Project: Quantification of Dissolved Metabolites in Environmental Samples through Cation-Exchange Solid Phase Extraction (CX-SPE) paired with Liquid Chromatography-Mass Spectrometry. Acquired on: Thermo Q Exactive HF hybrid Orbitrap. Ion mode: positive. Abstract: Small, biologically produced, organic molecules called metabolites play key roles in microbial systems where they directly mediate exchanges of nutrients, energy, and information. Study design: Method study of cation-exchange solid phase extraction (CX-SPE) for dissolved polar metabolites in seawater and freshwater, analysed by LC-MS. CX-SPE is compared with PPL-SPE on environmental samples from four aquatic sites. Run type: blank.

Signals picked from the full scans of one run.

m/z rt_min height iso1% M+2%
506.040 10.72 1.4e4 - -
430.023 10.74 2.6e4 - -
133.062 10.74 2.3e4 - -
250.178 10.74 1.7e4 - -
532.721 10.74 1.4e4 - -
245.150 10.74 1.4e4 - -
210.113 10.74 1.4e4 - -
371.092 10.75 1.6e4 - -
233.112 10.75 1.6e4 - -
215.088 10.75 1.4e4 - -
139.098 10.77 2.6e4 - -
103.051 10.77 1.8e4 - -
227.139 10.77 1.6e4 - -
130.134 10.77 1.6e4 - -
180.113 10.77 1.5e4 - -
722.510 10.79 2.1e4 - -
202.180 10.79 1.6e4 - -
136.076 10.79 1.5e4 - -
133.064 10.80 2.3e4 - -
315.301 10.80 1.7e4 - -
147.055 10.80 1.7e4 - -
135.044 10.80 1.4e4 - -
106.053 10.83 4.5e4 - -
275.278 10.83 1.8e4 - -
159.030 10.83 1.7e4 - -
227.282 10.83 1.5e4 - -
336.180 10.83 1.5e4 - -
124.040 10.85 9.6e4 - -
120.081 10.85 1.9e4 - -
70.041 10.85 1.8e4 - -
421.173 10.85 1.6e4 - -
396.916 10.85 1.6e4 - -
401.248 10.85 1.5e4 - -
120.941 10.85 1.4e4 - -
90.055 10.87 8.0e4 - -
397.398 10.87 1.8e4 - -
97.051 10.87 1.6e4 - -
148.112 10.87 1.5e4 - -
175.108 10.87 1.4e4 - -
316.014 10.88 1.8e4 - -
195.040 10.88 1.8e4 - -
419.982 10.88 1.5e4 - -
233.124 10.90 3.5e4 - -
175.071 10.90 2.0e4 - -
336.326 10.90 1.9e4 - -
198.149 10.90 1.5e4 - -
147.076 10.90 1.4e4 - -
299.160 10.90 1.4e4 - -
181.170 10.90 1.4e4 - -
214.127 10.91 2.2e4 - -
532.439 10.91 1.6e4 - -
369.101 10.91 1.6e4 - -
353.207 10.91 1.5e4 - -
89.060 10.91 1.5e4 - -
281.150 10.91 1.5e4 - -
393.291 10.91 1.5e4 - -
250.178 10.93 1.8e4 - -
416.373 10.93 1.7e4 - -
161.096 10.93 1.4e4 - -
131.163 10.95 1.7e4 - -
108.045 10.95 1.6e4 - -
109.102 10.98 1.6e4 - -
411.260 10.98 1.5e4 - -
250.892 10.99 1.5e4 - -
128.071 11.01 1.5e4 - -
105.045 11.03 8.0e4 - -
128.118 11.03 1.9e4 - -
317.997 11.03 1.5e4 - -
226.905 11.03 1.5e4 - -
131.126 11.04 2.4e4 - -
316.188 11.04 2.3e4 - -
202.934 11.04 1.4e4 - -
107.967 11.07 1.4e4 - -
84.081 11.09 1.8e4 - -
243.149 11.09 1.4e4 - -
239.149 11.11 1.4e4 - -
102.067 11.12 5.9e4 - -
116.082 11.12 2.5e4 - -
133.063 11.12 2.1e4 - -
97.065 11.12 1.5e4 - -
106.053 11.14 4.3e4 - -
169.109 11.14 1.9e4 - -
181.109 11.14 1.9e4 - -
170.092 11.14 1.7e4 - -
99.067 11.14 1.5e4 - -
156.113 11.14 1.5e4 - -
159.113 11.15 1.8e4 - -
399.891 11.22 1.6e4 - -
101.079 11.22 1.5e4 - -
132.077 11.23 1.9e4 - -
98.985 11.23 1.5e4 - -
149.060 11.25 1.6e4 - -
420.120 11.25 1.4e4 - -
153.114 11.27 2.3e4 - -
99.067 11.27 2.2e4 - -
169.108 11.27 2.1e4 - -
137.082 11.27 2.0e4 - -
152.118 11.27 1.8e4 - -
315.301 11.27 1.8e4 - -
144.113 11.27 1.7e4 - -
587.750 11.27 1.5e4 - -
160.108 11.27 1.4e4 - -
413.266 11.27 1.4e4 - -
153.102 11.27 1.4e4 - -
67.030 11.28 1.6e4 - -
489.991 11.28 1.6e4 - -
127.050 11.28 1.6e4 - -
421.173 11.28 1.4e4 - -
181.109 11.30 1.6e4 - -
131.162 11.30 1.5e4 - -
302.305 11.30 1.4e4 - -
106.050 11.31 3.0e4 - -
336.180 11.35 1.5e4 - -
474.997 11.38 4.2e4 - -
678.996 11.38 1.7e4 - -
412.993 11.38 1.6e4 - -
664.103 11.38 1.4e4 - -
431.033 11.40 5.6e4 - -
352.059 11.40 5.6e4 - -
608.108 11.40 3.1e4 - -
401.248 11.40 1.4e4 - -
453.015 11.41 5.9e4 - -
141.047 11.41 5.7e4 - -
419.001 11.41 5.4e4 - -
564.144 11.41 3.5e4 - -
586.125 11.41 3.2e4 - -
454.978 11.41 1.9e4 - -
140.034 11.43 2.8e4 - -
615.261 11.43 1.6e4 - -
391.011 11.43 1.4e4 - -
317.997 11.43 1.4e4 - -
229.199 11.44 1.7e4 - -
184.170 11.46 1.4e4 - -
141.066 11.48 1.7e4 - -
371.092 11.48 1.5e4 - -
353.207 11.49 1.4e4 - -
246.134 11.51 1.6e4 - -
102.067 11.52 8.1e4 - -
114.103 11.52 6.3e4 - -
130.098 11.52 5.3e4 - -
154.097 11.52 4.9e4 - -
151.098 11.52 3.9e4 - -
137.082 11.52 3.3e4 - -
169.108 11.52 3.2e4 - -
116.082 11.52 3.1e4 - -
153.114 11.52 3.1e4 - -
155.093 11.52 2.9e4 - -
128.118 11.52 2.9e4 - -
99.067 11.52 2.5e4 - -
139.098 11.52 2.5e4 - -
123.067 11.52 2.5e4 - -
170.129 11.52 2.4e4 - -
152.118 11.52 2.0e4 - -
170.092 11.52 2.0e4 - -
141.077 11.52 1.9e4 - -
132.077 11.52 1.8e4 - -
175.098 11.52 1.8e4 - -
160.108 11.52 1.7e4 - -
179.093 11.52 1.6e4 - -
102.075 11.52 1.6e4 - -
143.154 11.52 1.6e4 - -
115.050 11.52 1.4e4 - -
155.082 11.52 1.4e4 - -
210.998 11.54 1.6e4 - -
97.065 11.54 1.5e4 - -
291.069 11.56 2.0e4 - -
401.887 11.56 1.6e4 - -
180.102 11.57 1.5e4 - -
245.079 11.59 4.1e4 - -
85.051 11.59 2.5e4 - -
126.078 11.59 2.3e4 - -
266.173 11.59 1.5e4 - -
163.123 11.59 1.5e4 - -
112.062 11.61 8.2e4 - -
96.056 11.61 7.2e4 - -
120.056 11.61 5.1e4 - -
179.065 11.61 4.2e4 - -
135.055 11.61 1.5e4 - -
135.102 11.61 1.5e4 - -
84.081 11.62 1.5e4 - -
77.039 11.62 1.4e4 - -
161.129 11.64 4.5e4 - -
108.081 11.64 1.9e4 - -
148.112 11.64 1.8e4 - -
135.067 11.64 1.4e4 - -
722.509 11.67 1.8e4 - -
399.891 11.67 1.7e4 - -
239.149 11.67 1.5e4 - -
86.097 11.67 1.5e4 - -
397.398 11.67 1.5e4 - -
126.970 11.67 1.5e4 - -
103.095 11.67 1.4e4 - -
294.952 11.69 6.7e4 - -
466.990 11.69 1.5e4 - -
452.322 11.69 1.5e4 - -
150.091 11.70 1.7e4 - -
198.149 11.70 1.5e4 - -
422.869 11.70 1.4e4 - -
536.165 11.70 1.4e4 - -
148.060 11.72 3.5e4 - -
